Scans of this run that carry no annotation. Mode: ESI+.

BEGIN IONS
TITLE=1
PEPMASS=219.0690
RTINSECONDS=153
88.0182 2
115.0030 2
126.0462 4
133.0177 2
133.0350 2
139.0486 10
145.0181 4
146.0402 18
148.0551 3
150.9968 2
151.0125 2
155.0450 7
159.0500 4
161.0630 10
168.0531 35
169.0498 2
177.0500 2
181.0594 5
183.0806 2
190.0668 44
207.0483 2
219.0687 100
END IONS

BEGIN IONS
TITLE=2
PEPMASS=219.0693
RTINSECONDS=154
91.8646 2
104.0310 2
114.9711 2
117.0361 4
120.0240 2
126.0421 4
132.0388 1
133.0120 1
139.0501 9
145.0135 2
146.0404 8
148.0573 3
152.0581 2
155.0498 5
159.0442 5
161.0397 2
161.0630 18
168.0531 20
177.0564 3
181.0611 5
190.0655 25
219.0691 100
END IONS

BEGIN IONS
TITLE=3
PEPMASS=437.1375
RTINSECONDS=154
145.0135 2
159.0275 2
177.0247 1
177.0427 3
177.1394 1
203.0621 2
207.0521 1
213.1292 1
221.0722 2
233.0719 3
251.0804 2
262.0195 1
277.0948 5
291.0992 1
321.1160 2
361.1107 1
379.1275 5
380.1449 1
393.1410 3
397.2377 1
435.2192 5
437.1369 100
END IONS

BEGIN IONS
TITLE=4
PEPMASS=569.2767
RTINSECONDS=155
120.0408 1
135.0223 1
190.0844 1
228.0773 2
350.7100 1
364.1143 1
387.1716 1
389.0750 2
390.4772 1
395.0112 1
437.2362 12
438.2414 2
469.3557 1
481.2670 3
482.3105 1
493.2999 2
510.0080 2
544.1598 1
549.2660 2
563.3085 1
567.2571 2
569.2782 100
END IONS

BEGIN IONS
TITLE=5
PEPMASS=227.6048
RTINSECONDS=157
117.0386 4
119.0005 3
120.0780 3
126.0418 3
139.0479 9
145.0159 17
149.0940 2
152.0515 3
161.0634 46
163.0286 13
171.0311 2
181.0387 3
183.0771 31
184.0639 3
189.0428 23
205.0349 2
205.0596 4
205.0907 100
206.0923 4
207.0520 32
208.0987 6
218.0952 4
END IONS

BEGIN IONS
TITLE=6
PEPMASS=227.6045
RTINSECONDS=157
100.9913 4
117.0376 4
139.0509 33
142.9979 5
145.0155 37
148.0569 4
152.0554 5
161.0639 35
163.0270 16
174.0698 6
180.0982 4
183.0770 55
189.0409 36
205.0896 100
207.0509 32
208.0539 4
215.0575 5
END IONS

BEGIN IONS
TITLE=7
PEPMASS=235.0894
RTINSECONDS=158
115.0056 10
126.0426 18
137.0332 15
138.0309 19
139.0478 25
145.0147 8
146.0397 19
148.0544 15
152.0577 23
159.0488 11
160.0454 11
160.9856 9
161.0625 74
168.0561 15
174.0739 24
182.0557 11
183.0767 100
189.0402 19
205.0167 20
205.0890 54
233.0679 10
235.0906 66
END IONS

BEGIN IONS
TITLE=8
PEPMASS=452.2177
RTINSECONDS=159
393.2094 63
394.2133 9
395.2124 3
452.2179 100
END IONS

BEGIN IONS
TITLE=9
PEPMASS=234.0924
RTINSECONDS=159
115.0084 4
126.0426 3
127.0520 2
139.0477 5
146.0381 3
147.0354 4
152.0556 6
160.0433 3
161.0628 18
163.0241 3
168.0524 4
174.0671 5
177.0605 2
182.0577 3
183.0773 18
189.0425 5
190.0659 3
196.0829 4
205.0160 2
205.0916 24
207.0515 7
234.0926 100
END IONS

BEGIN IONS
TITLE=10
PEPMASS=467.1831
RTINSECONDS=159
349.1815 4
407.1877 20
408.1931 4
465.1929 100
467.1895 12
END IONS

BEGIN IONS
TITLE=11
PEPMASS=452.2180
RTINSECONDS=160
393.2080 55
394.2106 9
452.2171 100
END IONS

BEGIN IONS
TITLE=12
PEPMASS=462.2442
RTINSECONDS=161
87.0424 8
89.0577 6
103.0369 89
104.0402 6
131.0682 5
133.0851 8
147.0637 17
147.0995 5
163.0963 6
191.0898 19
207.1216 5
235.1161 18
279.1424 8
323.1688 7
349.1817 33
397.2066 24
398.2116 6
407.1879 100
408.1914 10
443.2128 56
444.2160 10
460.2382 47
END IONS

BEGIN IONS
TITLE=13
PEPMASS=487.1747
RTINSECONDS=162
103.0366 7
171.1366 7
175.1487 7
195.1160 6
203.0788 7
207.0406 9
229.1534 7
240.0969 8
302.1518 9
337.2104 7
425.4521 8
429.1662 29
462.2358 8
467.1581 8
471.2407 7
481.2536 6
483.2625 10
484.2679 71
485.1555 7
485.2059 10
485.2723 27
487.1757 100
END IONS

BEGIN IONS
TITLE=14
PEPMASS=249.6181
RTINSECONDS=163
89.0569 6
139.0510 8
145.0164 34
160.0547 4
161.0633 42
163.0249 25
174.0714 16
183.0763 39
187.0284 8
189.0427 43
190.0466 8
196.0836 11
205.0897 38
206.0931 4
207.0526 34
211.0620 5
225.0649 5
227.1045 100
231.0532 5
233.0678 46
234.0743 4
END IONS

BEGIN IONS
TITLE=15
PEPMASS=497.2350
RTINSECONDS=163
131.0677 1
188.8769 1
220.1306 1
233.0720 1
239.1361 1
241.0781 1
251.0813 1
273.1693 1
277.0921 1
316.1173 1
340.1598 1
363.1149 1
437.2346 3
438.2409 1
441.7608 1
494.2742 1
495.0635 1
495.1269 1
495.2396 28
495.3047 1
497.2361 100
END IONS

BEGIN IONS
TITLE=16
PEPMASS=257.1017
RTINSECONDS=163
89.0592 6
90.0017 5
116.9620 7
125.0248 6
138.0313 39
139.0289 6
146.0390 7
147.0355 51
158.9712 8
160.0449 33
179.0020 15
182.0561 19
204.0716 23
205.0138 43
205.0755 8
207.0181 5
226.0809 8
231.0271 9
235.0798 7
248.0339 5
249.0424 23
257.1030 100
END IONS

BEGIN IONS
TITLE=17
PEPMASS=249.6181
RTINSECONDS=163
89.0584 5
139.0517 8
145.0164 33
148.0568 6
152.0581 5
161.0657 26
163.0252 11
174.0722 11
183.0757 15
189.0418 34
196.0835 11
205.0909 23
207.0526 32
227.1024 100
228.1070 5
233.0671 35
234.0737 6
END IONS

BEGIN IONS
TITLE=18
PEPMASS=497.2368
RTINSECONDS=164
437.2361 13
438.2390 3
495.2408 100
497.2383 17
END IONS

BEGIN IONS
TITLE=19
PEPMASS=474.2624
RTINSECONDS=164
87.0422 7
89.0580 54
103.0370 28
131.0688 5
133.0844 61
134.0877 3
147.0639 6
175.0958 4
177.1105 27
178.1137 2
191.0898 5
207.1225 2
221.1374 9
235.1172 5
249.1144 2
265.1643 5
309.1873 3
371.2273 3
415.2552 4
459.2797 100
460.2823 14
474.2616 4
END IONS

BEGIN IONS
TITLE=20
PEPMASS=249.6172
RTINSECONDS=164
89.0579 7
126.0408 5
139.0508 12
145.0159 36
148.0581 12
161.0630 34
163.0237 15
174.0724 9
183.0783 29
189.0427 35
205.0898 46
207.0530 26
218.0997 5
227.1029 100
229.0950 6
233.0669 51
234.0797 6
END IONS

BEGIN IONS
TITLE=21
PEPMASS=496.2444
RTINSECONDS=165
437.2351 48
438.2384 7
496.2443 100
END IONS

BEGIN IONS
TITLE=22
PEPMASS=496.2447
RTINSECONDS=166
437.2354 62
438.2378 10
439.2359 3
496.2438 100
END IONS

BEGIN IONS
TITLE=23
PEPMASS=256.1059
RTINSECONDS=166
91.0220 7
117.0373 8
137.0342 12
139.0520 12
145.0169 11
146.0383 25
147.0407 8
154.0560 9
159.0501 18
161.0639 36
163.0224 9
174.0698 20
183.0757 35
192.1119 7
196.0866 11
203.0768 10
205.0868 31
207.0481 9
227.1016 19
233.0741 9
234.0770 10
256.1056 100
END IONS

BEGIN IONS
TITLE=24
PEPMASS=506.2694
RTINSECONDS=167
87.0423 5
89.0578 9
103.0372 73
104.0408 5
131.0685 5
133.0842 13
147.0631 14
163.0949 4
177.1115 5
191.0893 12
235.1160 16
279.1422 8
323.1695 4
393.2090 32
394.2143 4
441.2299 16
451.2145 100
452.2167 13
487.2373 49
488.2424 9
504.2649 70
506.2682 4
END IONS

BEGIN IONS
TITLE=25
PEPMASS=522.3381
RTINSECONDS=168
87.0421 3
89.0580 51
90.0624 2
131.0681 2
133.0840 52
134.0878 3
175.0956 2
177.1101 25
178.1142 2
221.1369 9
265.1625 3
271.1289 25
309.1916 3
353.2158 3
397.2409 2
415.2541 2
459.2823 3
503.3059 100
504.3092 22
505.3111 5
520.3322 91
522.3375 4
END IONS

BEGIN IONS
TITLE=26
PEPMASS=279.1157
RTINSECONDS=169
89.0568 6
98.9806 5
120.0816 6
133.0849 9
138.0320 31
147.0359 68
159.0438 7
160.0444 37
160.9887 22
178.9994 19
181.0585 6
182.0570 32
204.0706 37
205.0159 23
222.0175 5
231.0287 9
235.0889 7
248.0443 6
249.0389 15
250.0507 7
257.0948 7
279.1160 100
END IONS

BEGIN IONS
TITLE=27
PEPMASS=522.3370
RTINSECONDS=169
87.0423 4
89.0581 56
90.0606 2
131.0688 2
133.0843 46
134.0885 3
175.0945 1
177.1108 23
178.1135 2
221.1371 7
265.1631 5
271.1284 14
309.1891 3
353.2168 2
397.2420 2
415.2501 2
459.2787 3
503.3055 100
504.3089 21
505.3102 6
520.3321 91
522.3373 5
END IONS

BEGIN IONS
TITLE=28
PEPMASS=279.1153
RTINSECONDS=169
89.0593 20
116.9623 8
137.0348 9
138.0316 43
146.0360 15
147.0348 48
152.0560 10
160.0422 16
160.9860 14
161.0634 13
163.0248 9
179.0005 19
181.0607 8
182.0540 24
204.0704 29
205.0111 30
226.0826 22
227.1003 11
234.0878 9
249.0433 18
257.1057 10
279.1137 100
END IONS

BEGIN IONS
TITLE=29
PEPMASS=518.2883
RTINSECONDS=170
87.0424 11
89.0579 70
90.0613 4
103.0368 37
131.0685 6
133.0843 74
134.0874 4
147.0635 9
175.0954 6
177.1102 38
191.0899 8
221.1365 9
235.1147 9
265.1647 7
279.1422 4
309.1882 6
323.1666 3
353.2143 3
415.2519 3
503.3055 100
504.3073 16
518.2873 7
END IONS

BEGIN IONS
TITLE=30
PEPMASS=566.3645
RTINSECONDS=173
87.0424 3
89.0580 32
90.0619 1
131.0690 2
133.0843 34
134.0866 3
175.0949 2
177.1104 15
221.1370 5
265.1631 2
293.1422 4
309.1895 3
353.2159 1
459.2793 1
503.3028 2
547.3320 69
548.3359 16
549.3386 5
564.3591 100
566.3622 6
END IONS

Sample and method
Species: Homo sapiens
MS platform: maXis impact HD
Study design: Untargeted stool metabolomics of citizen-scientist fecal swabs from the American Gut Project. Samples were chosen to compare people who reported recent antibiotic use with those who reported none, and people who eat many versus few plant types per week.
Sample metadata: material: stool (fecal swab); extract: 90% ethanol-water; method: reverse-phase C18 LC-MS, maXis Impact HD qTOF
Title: American Gut Phase 1 - Metabolomics
MassIVE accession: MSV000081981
